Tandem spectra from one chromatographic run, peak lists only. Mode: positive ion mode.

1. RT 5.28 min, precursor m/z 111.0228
93.9492; 73
97.0105; 100
106.0189; 70

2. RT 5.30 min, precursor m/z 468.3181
184.0770; 100
185.0798; 13
193.0796; 8
293.0315; 7
319.9749; 8
337.1538; 6
357.8492; 5
376.1984; 7
410.1028; 7
410.6965; 6
414.8366; 9
416.7454; 8
424.9247; 10
465.8820; 6

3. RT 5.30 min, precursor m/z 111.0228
89.5142; 14
97.0122; 13
97.2952; 4
98.5131; 20
99.5139; 100
100.5201; 17
108.5183; 71

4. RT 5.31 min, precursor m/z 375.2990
132.1055; 9
133.0014; 8
147.1174; 16
175.1522; 10
195.1395; 10
221.1526; 24
229.1998; 11
235.1643; 13
237.1851; 11
249.1899; 11
302.1903; 10
339.2699; 13
357.2789; 100
358.2845; 34

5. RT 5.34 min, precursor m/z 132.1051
86.0992; 61
111.0240; 25
113.9636; 19
114.9529; 31
115.9636; 25
120.0255; 24
132.1068; 100

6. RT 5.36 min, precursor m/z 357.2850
133.9718; 41
137.1357; 53
156.1118; 42
201.0961; 41
229.1591; 32
247.1798; 36
262.1552; 36
284.1679; 34
294.8150; 41
333.8751; 42
336.8232; 31
339.2675; 43
351.8385; 100
351.9466; 49

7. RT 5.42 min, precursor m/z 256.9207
81.0704; 19
187.8644; 16
192.8703; 22
197.1145; 16
202.8676; 22
215.8860; 26
216.8903; 32
228.8958; 38
233.8995; 100
234.8868; 21
235.8844; 29
248.9006; 19
251.9101; 41
252.9198; 28

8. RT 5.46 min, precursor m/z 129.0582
101.0621; 12
111.0460; 100

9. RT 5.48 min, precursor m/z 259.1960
101.0630; 18
111.0401; 6
112.0471; 7
113.0966; 8
129.0553; 100
147.0633; 45
189.8698; 5
210.9164; 7
215.8941; 6
216.8922; 6
222.8786; 6
235.8724; 9
237.8936; 8
241.1827; 10

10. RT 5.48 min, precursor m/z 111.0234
89.0012; 95
90.0053; 29
97.0133; 95
97.0264; 95
98.9670; 100
100.0142; 98

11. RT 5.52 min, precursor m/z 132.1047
84.9056; 9
86.0995; 47
88.0079; 22
97.0134; 43
98.9848; 12
100.0160; 53
109.0171; 22
110.0210; 21
111.0212; 89
112.0187; 32
113.9678; 9
115.9655; 22
120.0226; 30
132.1033; 100

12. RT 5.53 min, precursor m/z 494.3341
104.1085; 18
135.9268; 11
184.0739; 100
285.8711; 7
319.7896; 12
327.0361; 8
351.8268; 7
395.2180; 9
414.7813; 7
421.9071; 11
449.7565; 8
471.8193; 12
473.1398; 7
492.3026; 11

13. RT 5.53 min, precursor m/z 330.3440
112.0462; 4
133.0994; 16
160.8846; 12
165.0921; 7
187.0377; 9
211.1703; 11
225.2292; 8
272.8824; 12
277.8528; 6
311.8297; 11
330.3437; 100

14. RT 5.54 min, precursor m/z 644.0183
148.9821; 93
189.0002; 41
218.2708; 44
277.9106; 100
350.7894; 69
401.1911; 63
439.0279; 79
480.8351; 52
528.5715; 96
543.6801; 71
547.6812; 98
577.1400; 84
621.6337; 69
625.3574; 57

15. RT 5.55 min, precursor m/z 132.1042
92.8121; 16
109.5168; 100
113.9596; 86
114.1018; 73

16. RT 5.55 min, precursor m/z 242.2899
114.1067; 60
159.1601; 77
169.8156; 16
191.9797; 59
238.9125; 100

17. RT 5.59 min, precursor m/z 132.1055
86.1002; 70
111.0225; 30
114.9589; 22
132.1027; 100

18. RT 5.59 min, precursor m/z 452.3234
104.1075; 96
132.1013; 18
183.0336; 28
184.0732; 100
185.0631; 28
201.0159; 25
215.0669; 28
264.8024; 33
286.8221; 29
326.8223; 26
330.2699; 24
369.9411; 23
378.3957; 34
397.7330; 17

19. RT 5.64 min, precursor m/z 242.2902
184.0966; 18
185.0742; 18
242.2871; 100

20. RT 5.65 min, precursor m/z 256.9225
115.9648; 33
156.9873; 25
210.8832; 15
215.8864; 58
231.9073; 21
233.9010; 100
234.9290; 16
234.9635; 22
235.8673; 10
235.8928; 15
247.8792; 17
251.8629; 17
251.9121; 61
253.9009; 20

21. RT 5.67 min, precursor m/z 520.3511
104.1064; 6
184.0735; 100
185.0730; 13

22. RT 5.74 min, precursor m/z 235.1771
115.9648; 100
174.8930; 88
178.0805; 26
187.9853; 77
211.9042; 80
215.8905; 75
228.9402; 96

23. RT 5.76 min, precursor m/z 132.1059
86.0949; 100
106.0187; 27
132.1039; 52

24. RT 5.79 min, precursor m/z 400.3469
115.9675; 19
160.0378; 19
185.0644; 19
270.2447; 19
274.9233; 19
295.1458; 21
315.8137; 21
319.8315; 34
323.9787; 19
336.9807; 30
367.9883; 25
386.9915; 19
389.2635; 30
400.3434; 100

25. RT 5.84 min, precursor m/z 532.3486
104.1065; 63
240.0898; 22
272.9719; 23
291.0115; 28
339.9341; 32
371.8996; 46
425.3298; 31
426.8789; 28
473.8212; 31
483.2801; 29
508.7140; 25
529.2048; 27
530.4047; 27
532.3499; 100

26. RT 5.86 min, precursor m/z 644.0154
395.8006; 36
489.7967; 36
499.0827; 43
509.7816; 26
515.2302; 47
547.8717; 33
582.6237; 26
583.7313; 19
593.0378; 31
598.2621; 17
620.6540; 20
640.3817; 15
641.3890; 14
644.0104; 100

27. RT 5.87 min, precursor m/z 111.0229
87.0040; 22
99.5128; 100
100.0219; 31
100.5109; 18
107.5172; 6
108.5180; 25
108.5618; 9
111.0238; 14

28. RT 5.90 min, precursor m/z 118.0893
114.9571; 20
118.0874; 100

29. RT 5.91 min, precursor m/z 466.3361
101.0026; 51
101.0621; 56
104.1096; 100
127.1086; 49
139.8665; 45
181.0258; 49
204.0915; 51
209.0507; 51
210.0819; 77
355.2249; 70
369.7413; 57
427.3694; 54
433.8873; 74
443.7140; 63

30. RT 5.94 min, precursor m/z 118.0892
118.0644; 30
118.0916; 100
118.1248; 27

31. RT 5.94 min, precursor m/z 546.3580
104.1099; 21
184.0687; 100
203.1792; 22
211.1397; 12
256.0602; 15
273.8381; 15
309.3466; 23
402.2538; 27
431.7806; 19
437.4944; 20
486.2487; 18
504.1893; 32
529.1674; 26
544.3334; 26

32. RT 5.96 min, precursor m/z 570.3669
104.1080; 12
121.0645; 9
184.0733; 100
185.0764; 15
236.9563; 8
261.9028; 6
290.8951; 7
377.0683; 6
378.9933; 10
387.3029; 10
424.9826; 9
536.9990; 11
540.7614; 6
567.9615; 7

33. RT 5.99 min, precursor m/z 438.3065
126.0432; 38
207.0647; 30
266.2857; 100
267.2888; 30
284.2903; 28
285.2946; 22
286.2983; 17
297.2739; 23
313.9150; 21
325.7906; 18
381.2674; 27
397.2731; 76
398.2838; 21
420.2872; 36

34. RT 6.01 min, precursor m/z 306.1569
95.0860; 56
165.0278; 41
168.0243; 39
168.9852; 39
239.2350; 46
239.9911; 51
240.0984; 100
240.2413; 42
256.0312; 91
257.0309; 56
258.0067; 77
260.0024; 65
272.0218; 39
276.0278; 43

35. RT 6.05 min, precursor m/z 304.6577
143.0928; 68
148.9535; 56
179.0373; 58
185.1262; 58
221.1087; 55
230.0175; 78
237.9907; 52
239.2462; 55
240.1026; 72
255.0090; 54
272.9938; 100
286.3069; 48
295.1433; 77
303.1468; 72

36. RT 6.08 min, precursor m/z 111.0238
98.5089; 5
99.5156; 100
108.5179; 29
109.5197; 29

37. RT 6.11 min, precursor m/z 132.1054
86.0977; 66
100.0178; 35
111.0202; 29
118.9665; 13
132.1039; 100

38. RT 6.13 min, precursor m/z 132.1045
86.0957; 61
105.0657; 10
113.9639; 9
114.9662; 15
115.9671; 14
132.1035; 100

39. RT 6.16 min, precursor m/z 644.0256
104.1104; 96
226.0134; 70
288.9861; 68
289.9669; 88
305.9843; 73
330.0837; 80
345.0927; 73
433.1715; 65
542.3171; 78
544.3478; 83
555.1484; 73
622.0566; 100
626.2700; 75
642.3083; 91

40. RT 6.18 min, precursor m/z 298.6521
104.1118; 19
121.1011; 15
161.1339; 17
184.0748; 15
215.8807; 17
217.8788; 17
240.0989; 100
242.0871; 21
242.1098; 18
272.9901; 21
284.0264; 24
290.7417; 18
295.2310; 16
297.1483; 24

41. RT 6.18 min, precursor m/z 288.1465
104.1085; 18
121.0988; 40
181.0340; 18
181.9238; 16
184.0712; 100
196.9234; 21
240.1108; 20
241.0909; 21
256.0203; 32
265.2582; 21
269.9530; 31
272.9888; 39
275.0361; 17
286.3000; 22

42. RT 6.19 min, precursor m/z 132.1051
86.0992; 8
109.2732; 3
132.1036; 100

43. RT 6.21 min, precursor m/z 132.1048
86.0971; 40
100.0473; 4
113.9626; 16
128.9648; 10
132.1010; 100

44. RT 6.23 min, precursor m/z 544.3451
104.1097; 23
105.1089; 24
202.8930; 29
226.8564; 15
302.8675; 22
314.8528; 17
333.8695; 16
342.9969; 17
347.1605; 26
485.2636; 15
503.7656; 18
507.5027; 18
518.6864; 15
544.3467; 100

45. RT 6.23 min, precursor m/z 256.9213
117.9612; 21
157.0036; 33
194.8657; 25
203.8915; 13
212.1039; 28
215.8880; 34
217.8859; 23
228.8924; 21
233.8998; 100
251.9098; 86

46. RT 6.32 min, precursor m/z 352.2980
125.0054; 12
184.0732; 100
186.1007; 10
219.0583; 13
236.2303; 11
239.2460; 17
264.2702; 39
265.2736; 46
287.1006; 11
288.9183; 13
313.2874; 15
316.2487; 12
343.7857; 13
345.3552; 23

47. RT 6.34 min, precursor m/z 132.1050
86.0973; 29
87.1004; 12
88.0095; 15
90.0776; 11
97.0111; 12
101.0105; 9
112.9653; 7
113.9654; 19
116.9790; 8
120.0281; 12
120.9514; 3
132.1025; 100

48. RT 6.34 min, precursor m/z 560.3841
104.1066; 37
154.8989; 17
167.1058; 26
184.0704; 100
199.0417; 18
250.9095; 15
366.7194; 22
381.7480; 13
414.2254; 16
489.7110; 18
495.8116; 20
514.6782; 18
521.2842; 15
541.6954; 16

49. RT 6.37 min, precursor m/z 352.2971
85.1024; 26
184.0558; 25
184.0788; 100
185.0772; 24
245.1510; 17
247.2401; 22
264.2692; 84
265.2784; 24
277.1739; 33
284.3059; 21
289.9538; 28
329.8290; 21
330.7723; 20
331.2978; 31

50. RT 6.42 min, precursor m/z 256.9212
102.0923; 35
115.9600; 26
168.0804; 13
196.0349; 23
197.9192; 22
215.2004; 29
215.8876; 65
233.8990; 100
234.8920; 14
235.9034; 50
239.2392; 25
249.8518; 24
251.9118; 53
253.9057; 30

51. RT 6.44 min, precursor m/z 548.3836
104.1087; 16
166.0217; 15
184.0711; 43
188.8950; 20
189.1119; 19
236.9595; 17
287.2350; 16
355.9357; 21
384.7752; 17
487.9097; 14
530.3400; 18
536.9814; 17
545.3643; 18
548.3785; 100

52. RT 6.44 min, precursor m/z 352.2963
77.0090; 14
103.0636; 14
173.0212; 14
184.0731; 63
201.1596; 17
235.8880; 13
256.2650; 15
263.2545; 13
264.2696; 100
287.8071; 15
331.3065; 30
342.8742; 25
343.2958; 13
343.7866; 25

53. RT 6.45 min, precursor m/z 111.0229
79.0009; 49
87.0070; 72
88.0086; 72
88.0263; 56
98.0114; 49
98.9650; 52
100.0059; 7
100.9625; 32
109.0195; 50
111.0238; 100

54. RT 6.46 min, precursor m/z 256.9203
97.0547; 28
115.9679; 66
117.9619; 25
196.9404; 36
202.8703; 26
215.8875; 31
217.8829; 21
233.8992; 100
234.9425; 27
235.8940; 51
246.9766; 23
250.8532; 33
251.9133; 47
252.9203; 25

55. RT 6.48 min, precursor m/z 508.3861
104.1065; 100
157.0927; 19
184.0737; 33
207.1032; 13
307.7782; 17
313.1401; 15
321.7956; 16
332.1079; 19
424.2932; 18
425.1908; 13
466.7596; 10
473.1294; 14
491.9297; 27
506.3533; 48

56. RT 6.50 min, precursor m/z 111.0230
99.5105; 38
99.9967; 8
100.5124; 5
101.6614; 5
101.9475; 11
108.5183; 100
109.2753; 6
109.5176; 27

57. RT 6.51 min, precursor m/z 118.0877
108.5163; 26
118.0863; 100

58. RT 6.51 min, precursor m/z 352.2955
95.0895; 19
99.0659; 18
184.0715; 100
184.1184; 32
186.0881; 13
221.1797; 19
251.9109; 21
256.2707; 14
264.2730; 89
305.8478; 13
313.2876; 11
325.8154; 12
331.3069; 26
345.9381; 15

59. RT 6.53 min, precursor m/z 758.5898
184.0736; 100
185.0755; 21
186.0806; 14
370.2131; 15
390.1333; 11
417.2171; 14
432.9958; 16
494.2156; 28
530.6586; 12
685.5814; 9
700.8690; 19
733.4742; 11
755.5246; 15
756.5485; 13

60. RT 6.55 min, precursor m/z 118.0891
101.5119; 22
118.0868; 100

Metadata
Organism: Homo sapiens
Acquired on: maXis
Study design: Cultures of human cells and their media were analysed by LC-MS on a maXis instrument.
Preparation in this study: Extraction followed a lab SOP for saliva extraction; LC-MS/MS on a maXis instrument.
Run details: material: cell culture; method: maXis
Dataset: Human cell cultures
Accession: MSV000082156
